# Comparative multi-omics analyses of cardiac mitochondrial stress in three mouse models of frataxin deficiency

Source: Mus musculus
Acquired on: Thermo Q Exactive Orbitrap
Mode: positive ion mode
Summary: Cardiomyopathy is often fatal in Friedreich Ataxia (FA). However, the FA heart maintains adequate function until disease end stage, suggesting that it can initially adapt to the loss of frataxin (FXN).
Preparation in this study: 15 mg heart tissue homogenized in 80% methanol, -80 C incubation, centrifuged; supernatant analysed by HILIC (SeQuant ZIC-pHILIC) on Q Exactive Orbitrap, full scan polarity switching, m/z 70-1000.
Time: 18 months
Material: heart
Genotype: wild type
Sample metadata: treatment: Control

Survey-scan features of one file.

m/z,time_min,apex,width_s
328.150,10.63,6.1e4,10
294.060,10.63,6.0e4,8
229.067,10.63,5.7e4,8
208.075,10.63,5.1e4,4
337.142,10.63,4.8e4,7
146.980,10.63,4.6e4,5
164.128,10.63,4.5e4,4
91.058,10.63,4.4e4,13
141.102,10.63,4.4e4,7
310.113,10.65,1.7e5,9
406.071,10.65,1.5e5,7
167.092,10.65,7.6e4,13
225.054,10.65,7.3e4,16
191.040,10.65,7.2e4,9
276.166,10.65,6.1e4,11
152.031,10.65,5.7e4,4
225.072,10.65,5.2e4,15
441.069,10.65,5.2e4,6
89.071,10.65,4.7e4,12
222.055,10.65,4.3e4,10
347.084,10.65,3.4e4,6
96.064,10.65,3.2e4,10
190.050,10.65,3.0e4,11
132.071,10.67,2.6e5,25
132.081,10.67,2.4e5,10
315.239,10.67,2.0e5,13
326.030,10.67,8.9e4,10
329.193,10.67,8.4e4,13
132.085,10.67,6.6e4,12
332.095,10.67,4.8e4,5
314.112,10.67,4.6e4,6
98.984,10.67,4.4e4,10
167.081,10.67,4.2e4,10
491.208,10.67,3.9e4,5
699.109,10.67,3.0e4,5
140.994,10.67,2.9e4,6
222.997,10.69,2.1e5,9
169.986,10.69,1.7e5,9
218.042,10.69,1.5e5,11
181.028,10.69,7.8e4,11
596.076,10.69,7.6e4,6
258.075,10.69,7.1e4,7
213.123,10.69,5.8e4,10
227.060,10.69,4.4e4,12
127.061,10.69,4.1e4,11
508.104,10.69,4.1e4,5
211.012,10.69,3.7e4,6
316.115,10.69,3.1e4,11
251.185,10.69,2.8e4,13
367.121,10.71,3.4e5,11
106.086,10.71,1.4e5,16
172.116,10.71,1.1e5,23
460.087,10.71,1.0e5,13
267.171,10.71,8.4e4,13
914.144,10.71,6.0e4,9
278.993,10.71,4.0e4,10
186.185,10.71,3.8e4,9
331.111,10.71,3.8e4,7
169.097,10.71,3.7e4,12
234.077,10.73,2.1e5,12
155.042,10.73,1.9e5,11
333.176,10.73,1.6e5,11
387.198,10.73,1.1e5,10
153.066,10.73,6.4e4,16
936.126,10.73,5.5e4,5
111.092,10.73,5.3e4,16
155.081,10.73,5.0e4,9
127.050,10.73,4.8e4,27
136.076,10.73,4.2e4,15
288.105,10.73,3.7e4,11
156.071,10.73,3.4e4,7
156.066,10.73,3.1e4,7
128.082,10.73,3.0e4,10
148.097,10.73,2.9e4,10
173.092,10.73,2.9e4,10
218.113,10.73,2.9e4,7
291.118,10.75,4.0e5,10
246.156,10.75,2.7e5,11
811.111,10.75,1.9e5,7
103.086,10.75,1.2e5,23
270.148,10.75,1.0e5,7
291.702,10.75,9.7e4,6
291.155,10.75,9.7e4,10
99.055,10.75,9.6e4,37
166.050,10.75,9.1e4,9
116.082,10.75,8.3e4,13
115.050,10.75,8.1e4,16
108.056,10.75,8.0e4,17
362.165,10.75,7.5e4,13
189.087,10.75,6.2e4,10
177.025,10.75,6.2e4,7
213.159,10.75,5.3e4,16
768.088,10.75,5.2e4,5
183.061,10.75,4.2e4,12
477.192,10.75,4.1e4,6
142.086,10.75,3.6e4,29
146.081,10.75,3.4e4,11
349.117,10.77,4.0e5,22
186.087,10.77,3.7e5,12
73.788,10.77,2.5e5,6
329.148,10.77,2.3e5,7
273.108,10.77,1.9e5,11
154.134,10.77,1.8e5,12
246.079,10.77,1.3e5,23
202.071,10.77,1.2e5,7
288.119,10.77,1.0e5,16
344.148,10.77,9.3e4,6
307.113,10.77,6.9e4,9
831.151,10.77,6.4e4,9
259.113,10.77,6.2e4,10
152.081,10.77,3.5e4,9
247.128,10.79,4.3e5,7
190.107,10.79,3.4e5,27
248.035,10.79,2.6e5,5
213.094,10.79,2.3e5,17
382.171,10.79,2.0e5,11
230.096,10.79,1.6e5,16
183.086,10.79,1.3e5,16
126.066,10.79,7.8e4,22
800.119,10.79,7.2e4,7
304.150,10.79,5.8e4,6
268.104,10.79,5.7e4,8
164.143,10.79,5.4e4,23
708.079,10.79,4.8e4,8
181.064,10.79,4.6e4,6
228.098,10.79,4.0e4,7
136.087,10.79,3.4e4,15
145.061,10.81,4.9e5,12
128.034,10.81,4.1e5,11
162.076,10.81,3.7e5,7
275.123,10.81,3.3e5,11
789.130,10.81,3.0e5,13
73.900,10.81,2.9e5,10
157.061,10.81,2.3e5,6
134.058,10.81,1.9e5,7
368.156,10.81,1.6e5,10
320.127,10.81,1.4e5,8
74.023,10.81,1.4e5,8
148.060,10.81,1.3e5,17
188.066,10.81,1.2e5,7
168.069,10.81,1.2e5,18
181.108,10.81,9.8e4,8
301.186,10.81,8.8e4,8
158.081,10.81,8.5e4,30
345.139,10.81,8.3e4,18
248.160,10.81,7.0e4,6
332.146,10.81,6.0e4,12
248.124,10.81,5.9e4,7
748.603,10.81,5.1e4,6
122.071,10.81,5.0e4,14
117.066,10.83,4.4e5,8
345.078,10.83,3.4e5,12
210.087,10.83,2.2e5,11
245.113,10.83,1.8e5,13
737.614,10.83,1.7e5,12
119.058,10.83,1.6e5,7
228.111,10.83,1.1e5,10
383.217,10.83,9.5e4,13
322.106,10.83,9.5e4,5
101.034,10.83,9.2e4,7
539.226,10.83,8.9e4,10
260.079,10.83,8.0e4,5
240.142,10.83,7.6e4,12
100.039,10.83,7.0e4,17
269.135,10.83,6.7e4,6
182.033,10.83,5.6e4,12
161.056,10.83,5.4e4,6
160.097,10.83,4.9e4,28
209.103,10.83,4.7e4,6
119.060,10.83,3.5e4,14
724.082,10.85,3.1e5,10
715.063,10.85,3.0e5,11
146.045,10.85,2.6e5,8
262.103,10.85,2.0e5,11
172.071,10.85,1.7e5,11
333.085,10.85,1.4e5,18
132.066,10.85,1.3e5,18
97.028,10.85,1.2e5,5
232.101,10.85,8.6e4,8
102.066,10.85,7.8e4,36
726.623,10.85,7.3e4,10
707.075,10.85,6.4e4,6
686.598,10.85,6.3e4,7
392.287,10.85,5.7e4,22
524.057,10.87,4.2e5,7
713.066,10.87,3.8e5,12
711.069,10.87,2.8e5,11
244.165,10.87,2.7e5,11
668.106,10.87,2.2e5,8
709.073,10.87,1.9e5,8
364.117,10.87,1.8e5,8
298.087,10.87,1.4e5,11
164.082,10.87,1.4e5,10
204.086,10.87,1.3e5,13
230.042,10.87,1.0e5,7
353.074,10.87,1.0e5,5
384.548,10.87,1.0e5,6
272.079,10.87,8.8e4,10
144.065,10.87,8.4e4,19
444.056,10.87,7.9e4,7
